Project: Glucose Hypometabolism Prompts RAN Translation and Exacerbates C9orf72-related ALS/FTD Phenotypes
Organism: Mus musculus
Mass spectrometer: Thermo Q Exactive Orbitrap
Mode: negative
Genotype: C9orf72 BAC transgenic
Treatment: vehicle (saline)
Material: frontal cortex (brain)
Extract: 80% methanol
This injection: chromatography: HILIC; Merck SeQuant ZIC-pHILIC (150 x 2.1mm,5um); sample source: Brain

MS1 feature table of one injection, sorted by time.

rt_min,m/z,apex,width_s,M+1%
8.79,300.020,3.8e4,17,-
8.79,282.010,3.7e4,20,-
8.79,344.073,3.7e4,16,-
8.79,254.004,3.6e4,5,-
8.79,160.977,3.4e4,15,-
8.79,259.130,2.1e4,9,-
8.81,219.015,3.4e5,24,8
8.81,116.035,3.2e5,154,-
8.81,215.033,1.2e5,15,-
8.81,125.900,6.5e4,16,-
8.81,203.067,6.1e4,16,-
8.81,354.032,5.0e4,14,-
8.81,201.113,4.3e4,14,-
8.81,330.057,3.3e4,12,-
8.81,217.030,3.1e4,17,-
8.81,264.000,2.9e4,19,-
8.84,338.073,3.2e5,11,14
8.84,159.077,2.1e5,13,7
8.84,122.025,1.3e5,11,-
8.84,118.918,5.7e4,16,-
8.84,242.080,3.1e4,9,-
8.84,318.047,3.1e4,8,-
8.84,84.991,2.7e4,19,-
8.84,314.930,2.4e4,14,-
8.86,192.034,2.7e5,11,17
8.86,126.020,2.3e5,15,-
8.86,242.044,4.5e4,14,-
8.86,237.025,3.9e4,20,-
8.88,89.046,1.2e5,14,-
8.88,336.057,1.1e5,13,13
8.88,218.963,7.6e4,19,-
8.88,320.011,7.0e4,13,-
8.88,171.077,5.5e4,24,-
8.88,384.061,3.9e4,13,-
8.88,132.067,3.3e4,11,-
8.88,365.998,2.5e4,8,-
8.88,209.989,2.3e4,23,-
8.90,317.995,4.3e4,13,-
8.90,138.023,3.2e4,10,-
8.90,225.055,2.4e4,13,-
8.92,135.971,2.2e5,155,-
8.92,311.062,7.6e4,9,-
8.92,365.085,2.7e4,6,-
8.92,293.000,2.3e4,6,-
8.94,395.047,5.8e4,11,-
8.94,266.015,3.4e4,15,-
8.94,110.985,2.5e4,9,-
8.94,250.986,2.4e4,5,-
8.94,174.962,2.3e4,14,-
8.94,253.010,2.2e4,8,-
8.96,202.012,3.1e5,14,-
8.96,359.038,2.0e5,9,15
8.96,389.049,1.8e5,8,-
8.96,350.109,1.3e5,10,18
8.96,175.025,1.3e5,14,-
8.96,436.964,1.2e5,9,-
8.96,157.014,6.4e4,15,-
8.96,375.033,5.4e4,8,-
8.96,393.032,4.8e4,10,-
8.96,349.028,4.2e4,11,-
8.96,201.004,4.1e4,16,-
8.96,372.971,3.2e4,13,-
8.96,294.993,2.5e4,15,-
8.98,267.025,1.3e5,9,-
8.98,168.078,7.8e4,13,-
8.98,376.065,5.2e4,10,-
8.98,92.975,3.2e4,36,-
8.98,141.023,2.4e4,24,-
8.98,139.999,2.4e4,41,-
8.98,139.007,2.4e4,14,-
9.00,367.101,4.7e4,9,-
9.00,132.982,3.3e4,65,-
9.00,176.002,2.7e4,10,-
9.03,173.093,2.9e5,11,9
9.03,125.900,7.2e4,15,-
9.03,116.972,5.6e4,36,-
9.03,381.067,3.9e4,9,-
9.03,255.096,3.1e4,10,-
9.03,134.865,2.9e4,29,-
9.03,115.015,2.6e4,49,-
9.03,214.833,2.5e4,45,-
9.03,172.062,2.3e4,74,-
9.03,192.067,2.2e4,27,-
9.05,155.046,2.1e5,14,8
9.05,329.018,1.8e5,9,-
9.05,132.868,4.8e4,27,-
9.05,158.046,3.7e4,45,-
9.05,345.014,2.6e4,11,-
9.05,227.077,2.5e4,8,-
9.05,212.835,2.5e4,45,-
9.07,363.023,5.7e4,14,-
9.07,315.039,5.5e4,11,-
9.07,183.076,3.2e4,9,-
9.09,217.048,1.6e5,15,-
9.09,124.987,1.1e5,6,-
9.09,124.954,9.0e4,5,-
9.09,219.045,5.8e4,15,-
9.09,321.043,2.2e4,6,-
9.11,124.986,1.5e5,6,-
9.11,124.985,7.0e4,13,-
